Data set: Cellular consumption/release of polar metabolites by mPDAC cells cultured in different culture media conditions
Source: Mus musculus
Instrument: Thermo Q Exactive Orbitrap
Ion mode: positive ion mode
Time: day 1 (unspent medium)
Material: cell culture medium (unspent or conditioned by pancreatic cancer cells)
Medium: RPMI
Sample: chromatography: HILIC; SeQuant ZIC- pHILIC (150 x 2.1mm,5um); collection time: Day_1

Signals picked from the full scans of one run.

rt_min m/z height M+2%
9.64 306.031 7.7e5 -
9.66 104.071 1.1e7 -
9.66 198.098 5.6e6 -
9.66 203.053 4.1e6 -
9.66 180.087 3.0e6 -
9.66 307.027 2.4e6 -
9.66 302.071 2.0e6 -
9.66 385.151 7.7e5 -
9.68 386.147 2.7e6 -
9.72 358.104 1.4e6 -
9.76 169.059 1.8e7 -
9.76 174.076 2.4e6 -
9.76 185.033 9.0e5 -
9.76 424.105 7.4e5 -
9.76 151.048 6.8e5 -
9.78 84.045 1.2e7 -
9.78 147.070 6.6e6 -
9.78 130.045 3.0e6 -
9.78 152.086 1.2e6 -
9.78 159.564 9.7e5 -
9.78 315.128 8.2e5 -
9.80 147.093 3.2e6 -
9.80 172.080 1.9e6 -
9.80 147.097 1.7e6 -
9.80 147.055 1.6e6 -
9.80 147.100 1.4e6 -
9.80 147.066 1.3e6 -
9.80 130.063 1.3e6 -
9.80 147.123 1.2e6 -
9.80 130.033 7.8e5 -
9.80 130.070 6.8e5 -
9.82 147.072 8.6e6 -
9.82 154.098 1.4e6 -
9.82 668.210 6.7e5 -
9.84 151.090 6.8e6 -
9.84 176.094 3.1e6 -
9.84 147.068 2.5e6 -
9.84 131.047 1.8e6 -
9.84 102.055 1.1e6 -
9.84 343.098 7.3e5 -
9.86 152.094 2.3e8 -
9.86 148.080 9.3e7 1
9.86 101.071 5.3e6 -
9.86 293.146 4.9e6 -
9.86 358.165 1.5e6 -
9.86 638.281 1.1e6 -
9.86 335.079 9.6e5 -
9.86 662.501 9.1e5 -
9.88 147.077 1.7e9 1
9.88 130.050 6.0e8 -
9.88 135.067 4.8e7 -
9.88 171.077 2.8e7 -
9.88 146.093 5.0e6 -
9.88 685.187 2.1e6 -
9.88 159.567 1.3e6 -
9.88 424.086 9.9e5 -
9.90 84.045 1.5e7 -
9.90 152.100 1.8e6 -
9.90 153.090 1.7e6 -
9.90 88.058 1.5e6 -
9.90 298.163 1.3e6 -
9.90 129.076 8.3e5 -
9.90 865.309 8.1e5 -
9.90 294.444 6.6e5 -
9.90 523.468 6.6e5 -
9.92 130.053 9.2e6 -
9.92 147.101 1.5e6 -
9.92 147.049 9.6e5 -
9.92 295.114 8.0e5 -
9.92 147.115 7.7e5 -
9.94 147.059 3.2e6 -
9.94 130.035 1.3e6 -
9.96 129.026 1.6e7 4
9.96 146.053 1.7e6 -
9.99 170.053 1.2e6 -
9.99 130.159 8.5e5 -
10.01 133.061 4.0e7 -
10.01 147.072 4.8e6 -
10.01 182.132 4.0e6 -
10.01 74.097 7.5e5 -
10.03 137.075 2.3e6 -
10.03 268.103 2.2e6 -
10.03 250.093 6.6e5 -
10.09 155.043 3.4e6 -
10.09 151.008 8.1e5 -
10.09 128.071 7.0e5 -
10.11 197.095 5.0e6 -
10.11 93.065 1.8e6 -
10.17 108.084 8.4e6 -
10.21 162.076 1.5e6 -
10.25 78.046 1.3e7 -
10.27 109.060 1.6e7 -
10.27 203.114 1.1e7 -
10.31 106.050 1.6e7 3
10.33 119.073 1.7e6 -
10.35 76.040 1.9e6 -
10.35 88.058 9.9e5 -
10.37 78.046 2.7e7 -
10.37 146.082 1.9e6 -
10.39 153.071 1.8e6 -
10.41 189.091 1.4e6 -
10.41 234.078 9.6e5 -
10.41 197.042 8.8e5 -
10.43 135.067 2.5e7 -
10.43 88.058 1.4e6 -
10.43 134.064 9.4e5 -
10.43 364.166 7.5e5 -
10.45 153.078 2.6e8 1
10.45 148.061 4.8e7 1
10.45 152.074 7.9e6 -
10.45 154.075 1.0e6 -
10.47 182.124 6.2e7 -
10.47 271.142 5.2e6 -
10.47 176.094 4.0e6 -
10.47 181.120 2.5e6 -
10.47 106.069 1.1e6 -
10.47 164.093 7.7e5 -
10.49 165.097 1.8e7 -
10.49 204.106 2.1e6 -
10.49 206.124 1.3e6 -
10.49 176.103 9.8e5 -
10.51 88.076 1.6e6 -
10.55 238.093 9.1e5 -
10.57 220.082 9.9e5 -
10.59 168.097 5.1e6 -
10.59 150.086 7.1e5 -
10.63 138.059 4.5e7 1
10.63 134.045 1.3e7 -
10.63 182.023 1.3e6 -
10.65 104.107 2.0e7 -
10.65 137.055 1.0e6 -
10.67 83.061 1.2e6 -
10.69 281.138 1.5e6 -
10.75 300.188 6.8e5 -
10.77 310.114 5.6e6 2
10.77 292.103 1.1e6 -
10.81 255.147 9.9e5 -
10.83 104.107 7.4e7 -
10.83 113.164 4.0e7 -
10.83 104.071 1.0e7 -
10.83 105.111 3.8e6 -
10.83 212.106 6.9e5 -
10.91 105.043 1.0e6 -
10.93 100.112 6.7e5 -
11.03 122.071 6.6e5 -
11.05 104.071 8.4e6 -
11.05 263.014 3.0e6 9
11.07 265.112 1.3e7 4
11.07 241.032 7.8e6 8
11.11 337.172 1.3e6 -
11.11 144.048 8.6e5 6
11.13 130.050 4.3e6 -
11.15 296.098 2.2e6 -
11.15 278.088 9.7e5 -
11.17 104.107 1.6e7 -
11.35 144.983 9.2e5 -
11.37 230.099 8.4e5 -
11.43 130.050 1.7e6 -
11.53 130.050 1.9e6 -
11.63 88.076 1.1e6 -
11.67 441.146 1.2e6 -
11.69 337.172 1.2e8 2
11.69 319.162 2.0e6 -
11.87 104.071 6.2e6 -
11.95 104.071 6.3e6 -
12.11 104.071 7.1e6 -
12.11 156.077 3.5e6 -
12.11 162.097 9.1e5 -
12.34 309.166 4.0e6 2
12.40 104.071 7.3e6 -
12.56 104.071 7.4e6 -
12.62 104.071 7.2e6 -
12.96 239.140 2.3e6 -
13.00 133.098 4.8e7 -
13.00 138.114 4.1e7 -
13.00 116.071 5.0e6 -
13.00 121.088 3.9e6 -
13.00 338.342 1.4e6 -
13.00 276.196 1.4e6 -
13.00 120.104 1.3e6 -
13.02 115.087 2.0e6 -
13.02 137.111 1.2e6 -
13.45 104.071 6.3e6 -
13.49 104.071 6.4e6 -
13.57 88.076 1.3e6 -
13.75 104.071 6.7e6 -
13.81 105.043 8.7e5 -
14.05 153.133 7.9e6 -
14.05 358.201 1.0e6 5
14.05 234.078 7.0e5 -
14.07 147.113 5.6e7 -
14.07 130.087 2.4e7 -
14.07 129.103 1.2e6 -
14.09 136.107 1.5e6 -
14.39 104.071 3.2e6 -
14.45 175.111 2.8e6 -
14.51 219.083 7.0e5 -
14.53 175.137 7.6e5 -
14.55 175.090 7.1e5 -
14.57 175.146 6.7e5 -
